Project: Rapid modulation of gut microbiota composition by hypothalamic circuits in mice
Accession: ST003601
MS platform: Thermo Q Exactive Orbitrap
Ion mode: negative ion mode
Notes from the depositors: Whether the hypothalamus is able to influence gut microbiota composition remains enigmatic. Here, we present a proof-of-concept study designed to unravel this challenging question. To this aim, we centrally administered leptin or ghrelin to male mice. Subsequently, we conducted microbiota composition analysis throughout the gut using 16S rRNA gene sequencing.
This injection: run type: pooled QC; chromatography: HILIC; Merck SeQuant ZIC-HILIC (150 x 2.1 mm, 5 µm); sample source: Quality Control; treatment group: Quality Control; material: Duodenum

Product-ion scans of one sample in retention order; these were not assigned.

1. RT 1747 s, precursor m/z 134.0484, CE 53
134.049 (100), 116.008 (32), 107.038 (65), 91.993 (41), 75.953 (29), 54.918 (23)

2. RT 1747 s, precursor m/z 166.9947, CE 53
140.128 (19), 91.990 (27), 76.925 (19), 68.996 (100), 58.916 (20), 57.033 (18)

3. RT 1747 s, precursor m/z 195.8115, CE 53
160.844 (100), 82.630 (24), 61.989 (33), 54.513 (20), 54.159 (17), 53.496 (17), 52.314 (21)

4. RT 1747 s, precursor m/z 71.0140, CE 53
71.014 (100)

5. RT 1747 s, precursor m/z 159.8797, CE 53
141.871 (47), 91.992 (52), 91.785 (31), 66.486 (26), 61.988 (100), 60.775 (22), 51.189 (20)

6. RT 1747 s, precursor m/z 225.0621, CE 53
184.973 (95), 184.392 (100), 86.719 (88), 81.725 (86), 76.312 (97), 58.900 (96), 51.883 (85)

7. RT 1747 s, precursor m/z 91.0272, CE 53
87.938 (98), 69.943 (100), 69.863 (94), 66.489 (88)

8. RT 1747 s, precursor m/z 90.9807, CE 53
75.897 (90), 74.921 (100), 60.739 (70)

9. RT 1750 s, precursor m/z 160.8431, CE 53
160.843 (100), 144.238 (6), 60.101 (5), 53.759 (5)

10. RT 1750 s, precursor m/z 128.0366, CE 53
128.037 (100), 98.963 (7), 91.990 (15), 87.893 (6)

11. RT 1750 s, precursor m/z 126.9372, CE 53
91.991 (16), 82.947 (100), 70.375 (12)

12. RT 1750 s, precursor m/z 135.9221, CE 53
108.771 (7), 87.643 (7), 86.480 (6), 61.988 (100), 61.404 (7), 57.657 (6), 52.667 (7)

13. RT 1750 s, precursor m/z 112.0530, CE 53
112.053 (100), 91.993 (31), 91.988 (20), 89.663 (19), 79.727 (20), 74.738 (17), 59.599 (17), 59.172 (17), 57.474 (16)

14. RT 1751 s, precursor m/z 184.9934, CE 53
174.081 (30), 163.709 (28), 143.204 (28), 139.375 (30), 113.310 (25), 91.991 (39), 68.996 (100)

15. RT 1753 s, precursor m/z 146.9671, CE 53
61.988 (100)

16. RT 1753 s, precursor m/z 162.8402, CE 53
162.840 (45), 105.578 (3), 91.990 (4), 66.620 (3), 63.542 (3), 61.988 (100), 54.102 (2), 51.700 (3)

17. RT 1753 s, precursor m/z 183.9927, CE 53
113.990 (23), 112.987 (11), 91.992 (3), 69.999 (48), 68.996 (100), 55.023 (3)

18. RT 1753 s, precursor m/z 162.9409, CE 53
128.131 (3), 91.990 (3), 89.901 (3), 61.988 (100), 60.054 (2)

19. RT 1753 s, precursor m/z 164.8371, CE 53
164.837 (100), 138.887 (22), 61.988 (40)

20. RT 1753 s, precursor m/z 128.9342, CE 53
116.483 (19), 105.614 (17), 84.944 (100), 70.355 (16), 65.386 (20)

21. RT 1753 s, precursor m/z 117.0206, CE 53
117.021 (38), 99.927 (67), 99.010 (15), 73.030 (100)

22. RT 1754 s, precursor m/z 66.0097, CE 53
66.010 (100), 62.460 (2), 61.286 (2), 50.774 (2), 50.665 (1)

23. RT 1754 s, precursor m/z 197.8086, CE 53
197.809 (32), 164.023 (27), 162.841 (100), 90.898 (31), 61.988 (97)

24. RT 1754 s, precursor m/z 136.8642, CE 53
136.864 (100), 91.993 (37), 82.071 (34), 79.958 (38)

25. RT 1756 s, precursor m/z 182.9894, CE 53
112.987 (28), 68.996 (100)

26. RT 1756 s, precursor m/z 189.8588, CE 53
189.861 (5), 161.877 (29), 143.866 (49), 94.131 (5), 89.958 (4), 87.080 (4), 61.988 (100)

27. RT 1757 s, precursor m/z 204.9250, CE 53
116.562 (7), 99.927 (5), 91.990 (7), 79.850 (6), 71.815 (6), 61.988 (100), 55.825 (5), 55.446 (4)

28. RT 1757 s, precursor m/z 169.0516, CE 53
169.052 (74), 85.030 (78), 83.050 (55), 83.014 (100), 77.943 (58)

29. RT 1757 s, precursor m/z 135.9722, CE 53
135.972 (23), 128.287 (9), 110.273 (8), 106.371 (9), 64.852 (7), 62.422 (9), 61.988 (100), 61.688 (8), 61.291 (8), 55.223 (7), 52.119 (7), 51.475 (8)

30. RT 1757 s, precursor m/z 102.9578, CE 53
93.755 (46), 92.760 (43), 91.991 (88), 86.582 (40), 61.988 (100), 54.559 (31)

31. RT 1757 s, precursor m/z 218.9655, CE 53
154.949 (31), 112.987 (39), 68.996 (92), 61.988 (100)

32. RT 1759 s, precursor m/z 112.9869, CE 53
112.987 (4), 68.996 (100)

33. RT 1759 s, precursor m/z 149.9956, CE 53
149.996 (100), 106.006 (48), 104.119 (16), 96.998 (16)

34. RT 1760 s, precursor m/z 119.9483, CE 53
61.988 (100)

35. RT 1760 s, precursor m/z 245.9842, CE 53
61.988 (100)

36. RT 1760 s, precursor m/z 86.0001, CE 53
86.000 (100), 59.574 (5)

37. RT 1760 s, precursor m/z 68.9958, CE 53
57.477 (100)

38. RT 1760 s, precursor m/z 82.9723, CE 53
74.443 (79), 71.633 (69), 69.916 (73), 56.044 (100), 52.495 (86), 51.770 (65)

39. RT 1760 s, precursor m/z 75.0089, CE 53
75.009 (100), 63.586 (23)

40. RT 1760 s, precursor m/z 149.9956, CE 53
106.149 (70), 91.992 (100), 81.989 (71), 74.658 (63), 61.002 (62), 60.852 (65), 56.665 (69), 51.148 (64)

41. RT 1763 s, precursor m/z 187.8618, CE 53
187.862 (5), 159.880 (32), 157.843 (3), 141.869 (58), 61.988 (100), 54.038 (3)

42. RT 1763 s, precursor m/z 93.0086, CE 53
93.010 (100), 65.999 (46), 65.015 (68)

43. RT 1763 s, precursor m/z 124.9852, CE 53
74.693 (4), 61.988 (100), 53.245 (4)

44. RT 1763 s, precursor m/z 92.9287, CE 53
92.929 (60), 65.999 (63), 65.014 (100), 64.944 (44)

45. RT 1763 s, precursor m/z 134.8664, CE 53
134.867 (100), 103.117 (11), 92.026 (77), 65.015 (29)

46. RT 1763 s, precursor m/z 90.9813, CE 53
77.730 (100)

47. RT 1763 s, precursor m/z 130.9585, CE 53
95.005 (98), 91.993 (100), 89.114 (96), 75.103 (82), 51.002 (72)

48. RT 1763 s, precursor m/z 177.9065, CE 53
108.942 (15), 91.990 (29), 61.988 (100), 59.060 (14)

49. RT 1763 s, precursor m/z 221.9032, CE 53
116.009 (69), 99.927 (100), 91.993 (100), 60.927 (67)

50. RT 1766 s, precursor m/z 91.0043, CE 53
85.906 (100), 54.765 (82), 52.455 (69)

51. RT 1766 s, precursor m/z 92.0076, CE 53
75.596 (100), 69.525 (96), 67.338 (83), 58.645 (89), 57.469 (72), 53.230 (82), 51.195 (69)

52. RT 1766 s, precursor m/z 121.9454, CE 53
91.994 (4), 91.989 (5), 85.965 (2), 61.988 (100)

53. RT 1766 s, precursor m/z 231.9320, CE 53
180.234 (4), 146.967 (5), 99.927 (12), 91.992 (8), 61.988 (100)

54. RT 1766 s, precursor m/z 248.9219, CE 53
149.852 (25), 113.027 (25), 105.118 (21), 99.927 (100), 61.988 (28)

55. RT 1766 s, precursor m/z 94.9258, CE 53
94.926 (100), 89.802 (34), 82.845 (30), 75.743 (32), 75.344 (32), 71.428 (29), 69.424 (27), 67.751 (35), 63.615 (32), 63.084 (32)

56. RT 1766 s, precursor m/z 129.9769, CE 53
91.993 (9), 91.989 (8), 63.008 (8), 61.988 (100), 61.075 (7)

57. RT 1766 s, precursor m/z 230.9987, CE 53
172.109 (20), 136.131 (23), 112.987 (16), 97.136 (19), 86.947 (16), 68.996 (100)

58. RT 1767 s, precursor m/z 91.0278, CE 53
88.762 (100), 64.103 (92), 59.263 (92)

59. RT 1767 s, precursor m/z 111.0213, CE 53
111.022 (64), 94.475 (74), 78.959 (100), 74.546 (59), 64.646 (62), 61.602 (62)

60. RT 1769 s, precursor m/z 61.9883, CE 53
61.988 (100)

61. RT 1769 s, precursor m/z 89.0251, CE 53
89.025 (100), 80.336 (5), 79.980 (4), 77.816 (5), 55.655 (4), 53.292 (4)

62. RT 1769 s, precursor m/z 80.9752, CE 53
59.095 (100), 53.440 (90)

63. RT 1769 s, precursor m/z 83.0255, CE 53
83.026 (100), 73.557 (15), 64.247 (12)

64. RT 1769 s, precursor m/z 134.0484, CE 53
134.049 (100), 115.915 (22), 107.038 (55), 91.991 (46), 85.054 (22), 69.075 (22), 50.067 (20)

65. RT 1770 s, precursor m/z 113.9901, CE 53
91.990 (98), 77.061 (57), 69.999 (100), 68.996 (80), 63.090 (52)

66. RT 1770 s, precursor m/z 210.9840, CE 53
174.107 (48), 91.991 (100), 68.996 (68), 56.064 (51)

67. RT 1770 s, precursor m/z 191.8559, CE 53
153.827 (27), 145.865 (31), 92.999 (26), 91.989 (30), 89.025 (24), 88.921 (22), 81.002 (26), 61.988 (100)

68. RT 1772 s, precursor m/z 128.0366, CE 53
128.037 (100), 91.989 (15), 84.409 (11), 67.873 (9), 63.374 (10), 51.130 (9)

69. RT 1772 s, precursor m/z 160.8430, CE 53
160.844 (100), 126.527 (9), 91.991 (18), 87.741 (8), 75.446 (8), 64.321 (7), 60.624 (8), 60.388 (7)

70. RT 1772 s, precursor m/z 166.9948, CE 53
159.878 (28), 113.370 (23), 91.992 (30), 68.996 (100), 55.837 (18)

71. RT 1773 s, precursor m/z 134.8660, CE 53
134.866 (88), 132.009 (13), 92.026 (100), 91.993 (20), 91.988 (14), 65.015 (42)

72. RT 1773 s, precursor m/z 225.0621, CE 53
185.451 (40), 161.210 (44), 159.696 (51), 137.700 (40), 101.487 (49), 98.015 (39), 92.832 (49), 91.990 (100), 90.536 (48), 69.233 (42), 66.119 (44), 61.412 (40), 57.367 (37), 55.160 (37), 54.243 (34)

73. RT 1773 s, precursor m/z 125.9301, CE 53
105.106 (32), 91.991 (100), 74.104 (29), 65.999 (34)

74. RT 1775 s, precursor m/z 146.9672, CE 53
61.988 (100)
